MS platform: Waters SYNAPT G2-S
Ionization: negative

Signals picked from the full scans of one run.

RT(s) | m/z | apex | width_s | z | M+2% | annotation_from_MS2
124 | 361.151 | 5.1e4 | 16 | 1 | - |
124 | 247.029 | 4.3e4 | 16 | - | - |
124 | 100.004 | 2.4e4 | 34 | - | - |
124 | 415.161 | 1.5e4 | 33 | - | - |
124 | 181.051 | 1.4e4 | 16 | - | - |
124 | 399.094 | 1.2e4 | 16 | - | - |
124 | 413.109 | 1.1e4 | 21 | - | - |
124 | 217.018 | 7.7e3 | 12 | - | - |
124 | 111.009 | 6.6e3 | 21 | - | - |
124 | 333.029 | 5.4e3 | 21 | - | - |
124 | 428.117 | 3.7e3 | 21 | - | - |
124 | 341.087 | 3.6e3 | 42 | - | - |
124 | 267.098 | 3.5e3 | 21 | - | - |
124 | 137.061 | 2.7e3 | 17 | - | - |
124 | 395.029 | 2.3e3 | 24 | - | - |
124 | 337.056 | 1.7e3 | 26 | - | - |
129 | 188.987 | 5.4e5 | 26 | - | - |
129 | 109.030 | 7.7e4 | 26 | - | - |
129 | 300.019 | 4.0e4 | 17 | - | - |
129 | 317.034 | 2.4e4 | 21 | - | - |
129 | 121.030 | 1.8e4 | 29 | - | - |
129 | 211.062 | 1.6e4 | 17 | - | - |
129 | 305.034 | 1.6e4 | 12 | - | - |
129 | 230.013 | 1.2e4 | 38 | - | - |
129 | 303.018 | 7.4e3 | 21 | - | - |
129 | 304.087 | 6.1e3 | 21 | - | - |
129 | 223.062 | 3.9e3 | 21 | - | - |
129 | 347.099 | 2.1e3 | 38 | - | - |
132 | 172.992 | 5.8e6 | 21 | - | - | C6H6O4S [M-H]-
132 | 273.007 | 1.5e5 | 17 | - | - | C10H9O7S-
132 | 275.023 | 1.1e5 | 22 | 1 | - |
132 | 258.992 | 9.5e4 | 17 | - | - | C9H7O7S-
132 | 193.051 | 3.6e4 | 12 | - | - |
132 | 179.035 | 2.6e4 | 17 | - | - |
132 | 135.045 | 1.5e4 | 26 | - | - |
132 | 134.037 | 6.0e3 | 26 | - | - |
132 | 195.066 | 2.8e3 | 26 | - | - |
132 | 289.002 | 2.2e3 | 33 | - | - |
137 | 203.002 | 1.1e6 | 17 | - | - | C7H7O5S-
137 | 245.012 | 5.7e5 | 17 | 1 | - | 3-(3-Hydroxyphenyl)propionic acid sulfate, C9H10O6S [M-H]-
137 | 371.098 | 1.3e5 | 17 | 1 | - |
137 | 123.045 | 5.9e4 | 17 | - | - |
137 | 218.997 | 5.2e4 | 17 | - | - |
137 | 165.056 | 1.7e4 | 17 | - | - |
137 | 108.021 | 1.1e4 | 12 | - | - |
137 | 393.081 | 6.8e3 | 21 | - | - |
137 | 399.129 | 5.7e3 | 17 | - | - |
137 | 139.040 | 5.4e3 | 17 | - | - |
137 | 385.113 | 4.7e3 | 21 | - | - |
137 | 383.097 | 3.8e3 | 29 | - | - |
137 | 191.035 | 2.2e3 | 50 | - | - |
137 | 315.017 | 1.6e3 | 50 | - | - |
141 | 212.003 | 6.7e6 | 17 | 1 | - |
141 | 263.104 | 2.7e5 | 21 | - | - | Phenylacetylglutamine, C13H16N2O4 [M-H]-
141 | 215.002 | 8.4e4 | 12 | - | - |
141 | 132.045 | 8.1e4 | 12 | - | - |
141 | 242.997 | 1.3e4 | 21 | 1 | - |
141 | 311.077 | 1.3e4 | 29 | - | - |
141 | 377.145 | 6.2e3 | 12 | - | - |
141 | 163.040 | 2.8e3 | 26 | - | - |
146 | 230.997 | 9.1e4 | 12 | 1 | - |
146 | 233.013 | 6.4e4 | 16 | - | - |
146 | 401.181 | 5.0e4 | 16 | - | - |
146 | 151.040 | 2.4e4 | 16 | 1 | - |
146 | 241.119 | 1.3e4 | 21 | - | - |
146 | 383.044 | 1.2e4 | 16 | - | - |
146 | 217.108 | 6.5e3 | 24 | - | - |
146 | 755.197 | 5.4e3 | 17 | - | - |
146 | 285.134 | 5.1e3 | 16 | - | - |
146 | 357.118 | 4.9e3 | 34 | - | - |
146 | 162.056 | 4.1e3 | 29 | - | - |
146 | 397.113 | 2.6e3 | 29 | - | - |
146 | 306.102 | 2.5e3 | 24 | - | - |
149 | 399.166 | 9.7e4 | 17 | 1 | - |
149 | 287.023 | 7.9e4 | 17 | - | - |
149 | 367.103 | 4.6e4 | 21 | - | - |
149 | 373.114 | 3.7e4 | 12 | - | - |
149 | 289.038 | 2.9e4 | 12 | - | - |
149 | 415.033 | 1.4e4 | 17 | - | - |
149 | 359.134 | 9.8e3 | 33 | 1 | - |
149 | 395.096 | 7.0e3 | 12 | - | - |
149 | 207.066 | 6.1e3 | 21 | - | - |
149 | 246.992 | 5.9e3 | 12 | - | - |
149 | 525.124 | 5.7e3 | 17 | - | - |
149 | 361.114 | 5.4e3 | 21 | - | - |
149 | 335.135 | 4.7e3 | 21 | - | - |
149 | 213.077 | 4.6e3 | 29 | - | - |
149 | 197.082 | 4.1e3 | 21 | - | - |
149 | 225.077 | 4.0e3 | 29 | - | - |
149 | 167.035 | 3.6e3 | 29 | - | - |
149 | 209.082 | 2.9e3 | 16 | - | - |
149 | 341.124 | 2.8e3 | 24 | - | - |
149 | 355.103 | 2.2e3 | 38 | - | - |
149 | 443.192 | 2.1e3 | 24 | - | - |
149 | 425.108 | 1.8e3 | 33 | - | - |
149 | 320.117 | 1.7e3 | 24 | - | - |
153 | 343.140 | 2.1e4 | 12 | - | - |
153 | 259.119 | 1.8e4 | 21 | - | - |
153 | 411.092 | 5.7e3 | 12 | - | - |
153 | 379.160 | 5.6e3 | 16 | - | - |
153 | 171.066 | 2.7e3 | 16 | - | - |
153 | 411.128 | 1.8e3 | 21 | - | - |
158 | 193.036 | 2.5e4 | 17 | - | - |
158 | 330.203 | 7.8e3 | 29 | - | - |
158 | 215.092 | 6.9e3 | 17 | - | - |
158 | 257.013 | 6.3e3 | 21 | - | - |
158 | 199.097 | 4.9e3 | 21 | - | - |
158 | 379.103 | 4.3e3 | 13 | - | - |
158 | 439.125 | 3.6e3 | 58 | - | - |
158 | 172.098 | 3.2e3 | 21 | - | - |
158 | 445.208 | 2.9e3 | 29 | - | - |
158 | 177.056 | 2.9e3 | 24 | - | - |
158 | 237.075 | 2.7e3 | 17 | - | - |
158 | 405.176 | 2.2e3 | 46 | - | - |
158 | 403.197 | 2.1e3 | 24 | - | - |
158 | 205.051 | 2.0e3 | 21 | - | - |
162 | 345.155 | 6.9e4 | 17 | - | - | C16H25O8-
162 | 113.024 | 1.5e4 | 24 | 1 | - |
162 | 201.113 | 9.3e3 | 25 | - | - |
162 | 371.230 | 4.5e3 | 17 | - | - |
162 | 259.028 | 3.8e3 | 17 | - | - |
162 | 329.033 | 3.8e3 | 17 | - | - |
162 | 413.142 | 3.7e3 | 17 | - | - |
162 | 469.134 | 2.7e3 | 13 | - | - |
162 | 369.118 | 2.6e3 | 21 | - | - |
162 | 429.176 | 1.9e3 | 58 | - | - |
162 | 409.114 | 1.8e3 | 25 | - | - |
162 | 453.140 | 1.7e3 | 33 | - | - |
162 | 169.087 | 1.6e3 | 50 | - | - |
166 | 203.002 | 1.4e5 | 12 | - | - | C7H7O5S-
166 | 350.088 | 4.4e4 | 17 | 1 | - |
166 | 123.045 | 1.5e4 | 12 | - | - |
166 | 363.129 | 4.3e3 | 17 | - | - |
166 | 271.028 | 3.2e3 | 29 | - | - |
166 | 157.087 | 3.1e3 | 24 | - | - |
166 | 333.120 | 3.0e3 | 20 | - | - |
166 | 421.170 | 1.7e3 | 17 | - | - |
170 | 107.050 | 5.1e5 | 12 | - | - |
170 | 187.098 | 6.9e4 | 12 | - | - |
175 | 187.008 | 5.9e6 | 12 | - | - |
175 | 283.082 | 3.5e4 | 24 | - | - | C13H15O7-
175 | 527.249 | 1.2e4 | 24 | - | - |
175 | 173.082 | 6.8e3 | 20 | - | - |
178 | 495.223 | 7.6e4 | 16 | - | - |
178 | 273.007 | 3.4e4 | 12 | - | - | C10H9O7S-
178 | 195.066 | 3.4e4 | 16 | - | - |
178 | 217.017 | 2.6e4 | 12 | - | - |
178 | 405.048 | 1.0e4 | 12 | - | - |
182 | 373.114 | 3.6e4 | 12 | - | - |
182 | 395.096 | 1.4e4 | 24 | - | - |
182 | 255.135 | 1.1e4 | 20 | - | - |
182 | 145.062 | 1.0e4 | 16 | - | - |
182 | 447.223 | 8.6e3 | 16 | 1 | - |
182 | 342.240 | 3.8e3 | 29 | - | - |
182 | 427.123 | 2.6e3 | 24 | - | - |
182 | 227.128 | 2.3e3 | 32 | - | - |
182 | 557.060 | 2.3e3 | 12 | - | - |
187 | 375.129 | 4.0e4 | 17 | 1 | - |
187 | 459.151 | 1.8e4 | 17 | - | - |
187 | 175.025 | 1.5e4 | 17 | - | - |
187 | 401.143 | 1.3e4 | 17 | - | - |
187 | 397.111 | 9.4e3 | 17 | - | - |
187 | 135.045 | 6.3e3 | 29 | - | - |
187 | 171.103 | 5.6e3 | 13 | - | - |
187 | 405.214 | 5.6e3 | 20 | - | - |
187 | 237.075 | 5.1e3 | 20 | - | - |
187 | 383.098 | 5.0e3 | 12 | - | - |
187 | 263.103 | 4.9e3 | 29 | - | - |
187 | 165.055 | 4.2e3 | 17 | - | - |
187 | 481.132 | 4.0e3 | 17 | - | - |
190 | 427.197 | 1.9e4 | 17 | 1 | - |
190 | 185.082 | 1.5e4 | 20 | - | - |
190 | 193.051 | 1.3e4 | 17 | - | - |
190 | 283.028 | 1.2e4 | 22 | - | - |
190 | 207.064 | 7.1e3 | 17 | - | - |
190 | 439.125 | 5.7e3 | 17 | 1 | - |
190 | 403.161 | 5.5e3 | 29 | 1 | - |
190 | 429.213 | 3.8e3 | 37 | 1 | - |
190 | 299.162 | 3.0e3 | 24 | - | - |
190 | 164.072 | 2.8e3 | 22 | - | - |
190 | 241.108 | 2.7e3 | 22 | - | - |
190 | 495.184 | 2.4e3 | 25 | - | - |
190 | 437.109 | 2.1e3 | 17 | - | - |
190 | 443.155 | 2.1e3 | 20 | - | - |
195 | 359.135 | 1.4e4 | 29 | 1 | - |
195 | 439.161 | 1.3e4 | 25 | 1 | - |
195 | 267.135 | 7.5e3 | 20 | - | - |
195 | 443.192 | 7.4e3 | 17 | - | - |
195 | 259.028 | 6.1e3 | 22 | - | - |
195 | 243.124 | 5.3e3 | 17 | - | - |
195 | 523.218 | 3.2e3 | 25 | - | - |
195 | 381.118 | 3.2e3 | 17 | - | - |
195 | 393.118 | 2.9e3 | 20 | - | - |
195 | 445.173 | 2.5e3 | 22 | - | - |
195 | 389.144 | 2.5e3 | 22 | - | - |
195 | 346.133 | 2.0e3 | 25 | - | - |
195 | 239.092 | 1.9e3 | 22 | - | - |
195 | 555.244 | 1.9e3 | 17 | - | - |
199 | 297.044 | 5.6e3 | 17 | - | - |
199 | 201.113 | 5.1e3 | 20 | - | - |
199 | 287.150 | 3.1e3 | 29 | - | - |
199 | 203.071 | 2.9e3 | 25 | - | - |
199 | 249.076 | 2.9e3 | 20 | - | - |
199 | 525.234 | 2.3e3 | 20 | - | - |
199 | 429.138 | 2.1e3 | 29 | - | - |
199 | 451.125 | 1.9e3 | 33 | - | - |
199 | 313.166 | 1.6e3 | 25 | - | - |
204 | 408.044 | 2.6e5 | 15 | - | - |
204 | 410.041 | 8.7e4 | 24 | - | - |
204 | 363.167 | 2.8e4 | 12 | - | - |
204 | 185.119 | 2.5e3 | 20 | - | - |
204 | 441.176 | 2.0e3 | 24 | - | - |
207 | 459.152 | 2.9e4 | 17 | - | - |
207 | 449.204 | 1.8e4 | 17 | 1 | - |
207 | 481.134 | 9.6e3 | 17 | - | - |
207 | 471.186 | 3.9e3 | 20 | - | - |
207 | 283.120 | 2.3e3 | 17 | - | - |
211 | 215.003 | 2.2e5 | 12 | 1 | 4 | C8H7O5S-
211 | 135.046 | 5.5e4 | 12 | 1 | - |
211 | 361.151 | 4.8e4 | 15 | 1 | - |
211 | 383.134 | 1.3e4 | 15 | 1 | - |
211 | 471.284 | 3.0e3 | 32 | - | - |
211 | 134.038 | 1.6e3 | 36 | - | - |
216 | 197.083 | 6.3e4 | 17 | - | - |
216 | 219.065 | 3.6e4 | 17 | - | - |
216 | 153.093 | 1.7e4 | 17 | - | - |
216 | 269.152 | 1.5e4 | 20 | - | - |
216 | 113.025 | 1.4e4 | 25 | - | - |
216 | 347.172 | 5.4e3 | 12 | - | - |
216 | 425.182 | 4.2e3 | 17 | - | - |
216 | 185.082 | 3.1e3 | 20 | - | - |
216 | 385.188 | 2.3e3 | 37 | - | - |
216 | 445.186 | 2.2e3 | 25 | - | - |
216 | 411.202 | 2.2e3 | 25 | - | - |
219 | 387.203 | 7.5e3 | 21 | - | - |
219 | 207.065 | 3.4e3 | 20 | - | - |
219 | 383.099 | 3.3e3 | 17 | - | - |
219 | 392.183 | 1.7e3 | 21 | - | - |
224 | 313.094 | 3.7e4 | 29 | - | - |
224 | 335.075 | 1.3e4 | 28 | - | - |
224 | 243.124 | 1.1e4 | 17 | - | - |
224 | 273.008 | 7.9e3 | 17 | - | - |
224 | 343.141 | 4.2e3 | 17 | 1 | - |
224 | 265.107 | 3.8e3 | 17 | - | - |
224 | 203.071 | 2.7e3 | 29 | - | - |
224 | 381.119 | 1.8e3 | 20 | - | - |
224 | 333.065 | 1.7e3 | 25 | - | - |
227 | 325.094 | 2.6e4 | 17 | - | - | C15H17O8-
227 | 393.081 | 7.4e3 | 25 | - | - |
227 | 193.036 | 6.1e3 | 17 | - | - |
227 | 385.151 | 4.0e3 | 32 | 1 | - |
227 | 367.104 | 3.3e3 | 17 | - | - |
227 | 356.256 | 3.1e3 | 29 | - | - |
227 | 271.155 | 1.8e3 | 20 | - | - |
227 | 405.177 | 1.8e3 | 28 | - | - |
232 | 459.151 | 3.8e4 | 15 | 1 | - |
232 | 481.133 | 1.5e4 | 15 | - | - |
232 | 335.135 | 5.7e3 | 12 | - | - |
232 | 283.119 | 3.8e3 | 15 | - | - |
232 | 377.145 | 3.1e3 | 25 | 1 | - |
232 | 397.150 | 3.0e3 | 15 | - | - |
232 | 447.224 | 2.7e3 | 20 | 1 | - |
232 | 473.130 | 2.6e3 | 20 | - | - |
236 | 199.007 | 1.3e5 | 12 | - | - |
236 | 229.018 | 2.6e4 | 12 | - | - | C9H9O5S-
236 | 385.169 | 7.1e3 | 20 | - | - |
236 | 453.140 | 5.7e3 | 17 | 1 | - |
236 | 449.203 | 5.2e3 | 17 | 1 | - |
236 | 399.166 | 3.9e3 | 20 | - | - |
236 | 289.166 | 3.7e3 | 17 | - | - |
236 | 247.155 | 3.3e3 | 32 | - | - |
236 | 245.140 | 3.1e3 | 20 | - | - |
236 | 149.061 | 3.0e3 | 20 | - | - |
236 | 311.149 | 1.7e3 | 20 | - | - |
236 | 399.129 | 1.7e3 | 64 | 1 | - |
236 | 263.091 | 1.6e3 | 17 | 1 | - |
239 | 425.145 | 4.4e4 | 12 | - | - | C20H25O10-
239 | 359.135 | 7.9e3 | 20 | 1 | - |
239 | 363.166 | 5.1e3 | 15 | - | - |
239 | 183.103 | 4.9e3 | 24 | - | - |
239 | 427.122 | 3.4e3 | 20 | - | - |
239 | 457.135 | 3.2e3 | 15 | - | - |
239 | 499.218 | 2.7e3 | 15 | - | - |
239 | 201.023 | 2.2e3 | 15 | - | - |
244 | 217.018 | 6.5e4 | 13 | 1 | 4 | C8H9O5S-
244 | 137.061 | 7.0e3 | 13 | - | - |
244 | 273.044 | 6.1e3 | 15 | - | - |
244 | 397.113 | 1.8e3 | 17 | - | - |
248 | 383.171 | 6.0e3 | 17 | - | - |
248 | 287.150 | 5.4e3 | 20 | - | - |
248 | 309.132 | 1.9e3 | 20 | - | - |
248 | 451.159 | 1.7e3 | 25 | - | - |
252 | 361.150 | 1.1e4 | 13 | - | - |
252 | 265.107 | 3.3e3 | 25 | - | - |
252 | 375.165 | 2.5e3 | 40 | - | - |
252 | 429.137 | 2.2e3 | 25 | - | - |
256 | 187.098 | 8.8e4 | 17 | - | - |
256 | 209.080 | 3.9e4 | 17 | - | - | C9H14NaO4-
256 | 447.187 | 1.2e4 | 17 | - | - |
256 | 113.024 | 1.1e4 | 17 | - | - |
256 | 525.233 | 6.6e3 | 15 | - | - |
256 | 469.169 | 3.6e3 | 13 | - | - |
256 | 241.108 | 2.5e3 | 17 | 1 | - |
256 | 297.044 | 2.2e3 | 17 | - | - |
256 | 257.103 | 1.7e3 | 25 | - | - |
261 | 485.165 | 5.8e4 | 12 | 1 | - |
261 | 507.147 | 1.3e4 | 12 | 1 | - |
261 | 425.144 | 5.4e3 | 15 | - | - |
261 | 427.197 | 4.5e3 | 15 | - | - |
261 | 411.128 | 3.0e3 | 15 | - | - |
264 | 373.150 | 3.1e3 | 17 | 1 | - |
264 | 283.028 | 2.8e3 | 25 | - | - |
264 | 507.207 | 2.8e3 | 28 | - | - |
264 | 431.192 | 2.1e3 | 70 | - | - |
268 | 243.124 | 3.7e3 | 20 | - | - |
268 | 183.102 | 2.4e3 | 25 | - | - |
268 | 359.134 | 1.9e3 | 15 | - | - |
268 | 153.092 | 1.8e3 | 37 | - | - |
268 | 201.113 | 1.7e3 | 20 | - | - |
268 | 219.064 | 1.7e3 | 25 | - | - |
268 | 427.122 | 1.6e3 | 20 | - | - |
272 | 269.151 | 6.8e5 | 13 | 1 | 1 | C13H21N2O4-
272 | 337.138 | 3.3e4 | 17 | - | - | C14H22N2NaO6-
272 | 361.151 | 1.3e4 | 13 | - | - |
272 | 145.062 | 1.2e4 | 20 | - | - |
272 | 389.145 | 4.1e3 | 17 | - | - |
272 | 405.126 | 3.5e3 | 17 | - | - |
272 | 368.067 | 3.2e3 | 20 | - | - |
276 | 345.156 | 2.4e6 | 13 | 1 | 2 | C16H25O8-
276 | 405.176 | 8.2e4 | 17 | 1 | 4 | C18H29O10-
276 | 413.143 | 8.0e4 | 13 | 1 | - |
276 | 485.166 | 1.9e4 | 12 | - | - |
276 | 507.148 | 2.8e3 | 12 | - | - |
276 | 327.145 | 2.6e3 | 20 | - | - |
276 | 411.202 | 2.1e3 | 17 | - | - |
276 | 285.134 | 1.9e3 | 17 | - | - |
281 | 245.139 | 3.7e4 | 17 | - | - |
281 | 385.186 | 2.0e4 | 17 | - | - |
281 | 445.207 | 1.2e4 | 17 | 1 | - |
281 | 427.158 | 1.0e4 | 20 | 1 | - |
281 | 267.123 | 9.7e3 | 17 | - | - |
281 | 327.108 | 9.1e3 | 12 | - | - |
281 | 227.129 | 5.3e3 | 25 | - | - |
281 | 453.175 | 2.7e3 | 25 | - | - |
281 | 395.096 | 2.3e3 | 17 | - | - |
281 | 361.187 | 2.1e3 | 25 | - | - |
284 | 273.044 | 9.3e3 | 12 | - | - | C11H13O6S-
284 | 425.145 | 7.4e3 | 13 | - | - |
284 | 201.023 | 4.6e3 | 21 | - | - |
284 | 383.153 | 4.1e3 | 25 | - | - |
284 | 363.166 | 3.8e3 | 20 | - | - |
284 | 185.118 | 2.8e3 | 20 | - | - |
284 | 283.119 | 1.8e3 | 15 | - | - |
284 | 541.265 | 1.8e3 | 25 | 1 | - |
284 | 495.145 | 1.6e3 | 20 | - | - |
289 | 217.018 | 6.5e3 | 12 | - | - |
289 | 201.113 | 4.9e3 | 15 | - | - |
289 | 269.139 | 3.6e3 | 12 | - | - |
293 | 345.156 | 9.6e5 | 17 | 1 | - | C16H25O8-
293 | 413.143 | 8.2e4 | 17 | 1 | - |
293 | 481.130 | 1.1e4 | 20 | - | - |
293 | 509.239 | 7.7e3 | 17 | - | - |
293 | 199.098 | 5.4e3 | 20 | - | - |
293 | 549.118 | 4.5e3 | 25 | - | - |
293 | 444.073 | 3.8e3 | 25 | - | - |
293 | 429.111 | 3.6e3 | 24 | - | - |
293 | 403.114 | 3.3e3 | 28 | - | - |
293 | 490.078 | 2.8e3 | 37 | - | - |
293 | 409.096 | 2.5e3 | 12 | - | - |
293 | 617.105 | 2.3e3 | 33 | - | - |
293 | 475.114 | 1.8e3 | 37 | - | - |
296 | 383.171 | 3.1e3 | 28 | - | - |
296 | 495.222 | 2.1e3 | 17 | - | - |
296 | 514.236 | 2.1e3 | 20 | - | - |
296 | 535.215 | 2.1e3 | 25 | - | - |
296 | 393.239 | 2.0e3 | 15 | - | - |
296 | 434.210 | 1.8e3 | 28 | - | - |
301 | 221.080 | 2.6e3 | 20 | - | - |
304 | 387.166 | 4.7e4 | 17 | 1 | 4 |
304 | 385.186 | 2.1e4 | 13 | - | - |
304 | 455.154 | 1.0e4 | 21 | - | - |
304 | 185.118 | 1.0e4 | 17 | - | - |
304 | 398.128 | 5.7e3 | 12 | 1 | - |
304 | 453.173 | 2.8e3 | 13 | - | - |
304 | 481.244 | 1.6e3 | 28 | - | - |
309 | 425.181 | 4.0e4 | 13 | 1 | - |
309 | 433.208 | 8.7e3 | 17 | - | - |
309 | 493.168 | 6.9e3 | 13 | - | - |
309 | 149.061 | 5.5e3 | 13 | - | - |
309 | 447.187 | 2.3e3 | 17 | - | - |
309 | 501.195 | 1.6e3 | 25 | - | - |
313 | 229.018 | 2.8e4 | 13 | - | - | C9H9O5S-
313 | 243.124 | 2.0e4 | 17 | 1 | - | C12H19O5-
313 | 361.150 | 1.7e4 | 13 | 1 | - |
313 | 477.103 | 1.2e4 | 23 | 1 | - |
313 | 265.106 | 1.0e4 | 17 | - | - | C12H18NaO5-
313 | 199.134 | 7.8e3 | 17 | - | - |
313 | 429.137 | 2.7e3 | 17 | 1 | - |
313 | 477.136 | 2.1e3 | 17 | - | - |
313 | 349.002 | 1.6e3 | 12 | - | - |
